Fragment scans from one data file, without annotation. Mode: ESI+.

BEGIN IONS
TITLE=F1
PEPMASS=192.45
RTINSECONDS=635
173.96 100
174.98 30
172.97 30
122.98 18
118.95 16
145.90 14
146.92 12
183.02 11
151.84 11
151.09 8
END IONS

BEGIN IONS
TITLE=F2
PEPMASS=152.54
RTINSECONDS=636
133.98 100
134.97 92
110.90 90
111.95 66
128.87 31
109.97 25
129.84 22
135.93 18
121.05 12
108.98 10
END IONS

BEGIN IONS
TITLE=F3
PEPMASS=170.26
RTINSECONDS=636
151.90 100
150.96 37
152.96 14
123.95 8
END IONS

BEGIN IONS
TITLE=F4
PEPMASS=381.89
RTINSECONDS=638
362.98 100
364.02 64
292.01 54
147.04 42
320.97 39
335.92 38
335.05 36
219.03 25
291.04 23
322.02 22
END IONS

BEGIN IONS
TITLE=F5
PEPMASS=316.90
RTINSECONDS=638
146.00 100
298.99 52
300.00 12
146.98 12
298.18 12
127.97 8
128.93 6
END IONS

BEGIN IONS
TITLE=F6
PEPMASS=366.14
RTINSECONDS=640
202.89 100
304.97 23
346.97 23
203.96 7
348.08 5
END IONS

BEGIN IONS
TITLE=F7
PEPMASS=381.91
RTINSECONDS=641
362.96 100
364.11 94
233.76 37
234.96 31
268.08 29
147.05 29
301.04 28
200.84 24
334.85 23
262.04 22
END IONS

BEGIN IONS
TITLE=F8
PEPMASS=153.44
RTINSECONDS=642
111.90 100
136.00 82
134.96 71
129.85 35
110.95 20
124.95 19
122.95 18
109.92 15
108.97 12
120.97 11
END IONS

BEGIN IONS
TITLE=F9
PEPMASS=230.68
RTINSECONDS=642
186.01 100
213.00 23
186.99 12
212.02 10
184.02 6
172.00 5
159.04 4
END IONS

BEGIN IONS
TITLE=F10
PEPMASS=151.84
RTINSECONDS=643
133.13 100
109.92 34
127.84 10
133.96 10
92.97 7
134.89 6
110.90 6
END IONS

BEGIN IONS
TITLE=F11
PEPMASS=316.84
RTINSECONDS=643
145.96 100
298.97 52
146.95 11
127.96 10
298.00 10
300.03 8
128.97 5
END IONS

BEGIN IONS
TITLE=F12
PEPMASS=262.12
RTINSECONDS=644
132.00 100
244.03 24
85.98 19
243.06 15
132.96 8
244.97 7
147.88 4
END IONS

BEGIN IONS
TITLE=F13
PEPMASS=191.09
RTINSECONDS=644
172.97 100
173.96 23
122.79 19
171.97 15
143.97 14
129.95 12
61.97 11
144.97 9
149.97 8
112.95 6
END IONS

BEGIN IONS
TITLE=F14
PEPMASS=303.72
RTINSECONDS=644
285.03 100
287.05 84
285.97 75
256.90 43
244.99 35
147.09 18
213.07 14
244.02 14
213.92 12
260.02 9
END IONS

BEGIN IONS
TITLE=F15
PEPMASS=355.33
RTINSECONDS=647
336.98 100
337.97 17
336.09 11
338.98 9
264.28 6
173.85 5
273.12 4
END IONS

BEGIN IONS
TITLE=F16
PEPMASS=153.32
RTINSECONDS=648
111.84 100
134.98 78
129.82 34
135.92 26
134.02 26
108.97 12
95.03 12
110.91 11
124.97 10
92.95 10
END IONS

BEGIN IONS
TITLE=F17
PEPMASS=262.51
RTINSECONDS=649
131.95 100
244.01 57
245.00 33
133.05 28
85.98 16
216.90 14
243.05 10
215.09 8
148.09 7
145.03 6
END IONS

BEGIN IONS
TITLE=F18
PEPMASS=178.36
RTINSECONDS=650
121.01 100
148.96 93
149.94 44
134.94 34
106.98 33
158.94 28
95.09 27
160.03 24
168.91 16
81.03 13
END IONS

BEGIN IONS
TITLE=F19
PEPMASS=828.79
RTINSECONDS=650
809.26 100
810.18 57
783.32 26
681.16 22
707.17 19
485.10 18
767.07 18
737.83 16
712.42 13
811.42 11
END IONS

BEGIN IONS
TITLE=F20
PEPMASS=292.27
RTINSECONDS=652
273.06 100
274.07 47
158.91 38
275.01 38
184.94 27
210.08 25
230.93 21
233.02 20
234.96 19
245.02 19
END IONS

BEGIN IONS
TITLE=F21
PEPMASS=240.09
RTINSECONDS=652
221.96 100
195.97 89
222.92 88
194.97 64
220.94 59
128.01 49
193.97 47
180.92 38
192.99 21
208.99 20
END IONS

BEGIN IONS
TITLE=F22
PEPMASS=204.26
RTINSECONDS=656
184.94 100
185.90 88
187.02 59
187.99 45
157.99 27
86.03 25
143.09 23
128.95 22
156.97 18
191.96 18
END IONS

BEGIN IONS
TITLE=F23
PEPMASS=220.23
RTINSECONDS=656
201.04 100
201.99 75
203.03 51
119.04 22
176.01 21
90.00 21
174.98 21
172.97 15
129.97 12
184.02 11
END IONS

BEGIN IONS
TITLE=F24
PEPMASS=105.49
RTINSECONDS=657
59.99 100
87.93 28
60.97 26
86.98 11
92.87 5
END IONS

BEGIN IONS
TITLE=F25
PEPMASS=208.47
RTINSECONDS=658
189.97 100
190.98 84
189.04 53
136.98 46
180.95 34
184.76 33
166.03 25
180.08 21
166.95 21
124.96 18
END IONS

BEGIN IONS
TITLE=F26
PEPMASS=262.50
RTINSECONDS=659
131.98 100
244.02 45
133.04 17
245.02 16
85.97 13
243.00 11
216.97 8
233.97 6
END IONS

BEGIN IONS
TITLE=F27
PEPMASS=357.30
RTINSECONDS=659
339.00 100
338.08 31
340.05 29
310.97 8
210.86 7
310.09 6
285.67 6
329.16 6
226.86 5
267.08 5
END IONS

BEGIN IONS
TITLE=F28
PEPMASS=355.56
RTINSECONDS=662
337.02 100
338.02 25
273.03 25
273.72 20
263.91 13
264.75 12
339.05 12
336.14 7
345.03 5
345.69 4
END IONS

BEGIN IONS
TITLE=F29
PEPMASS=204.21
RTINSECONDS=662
185.00 100
185.98 74
187.06 42
158.03 39
191.83 36
142.95 34
86.02 30
156.91 23
128.94 18
143.89 13
END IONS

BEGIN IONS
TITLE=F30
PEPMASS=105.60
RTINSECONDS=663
59.98 100
61.03 74
87.95 34
86.96 8
92.85 5
59.05 5
95.94 5
END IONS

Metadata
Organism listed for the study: Data from multiple bacteria
Instrument: LTQ FT
Study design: Bacterial extracts and colonies were analysed by direct infusion or nanoDESI tandem MS to demonstrate molecular networking for dereplication of known natural products. Eight bacterial samples with 14 known compounds were networked together.
Preparation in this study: Direct infusion of bacterial extracts or nanoDESI-MS/MS sampling from agar cultures on LTQ FT instrument.
Method: nanoDESI-MS/MS direct sampling
Medium: ISP2 agar
Dataset: Molecular networking as a dereplication strategy -Figure 4
Repository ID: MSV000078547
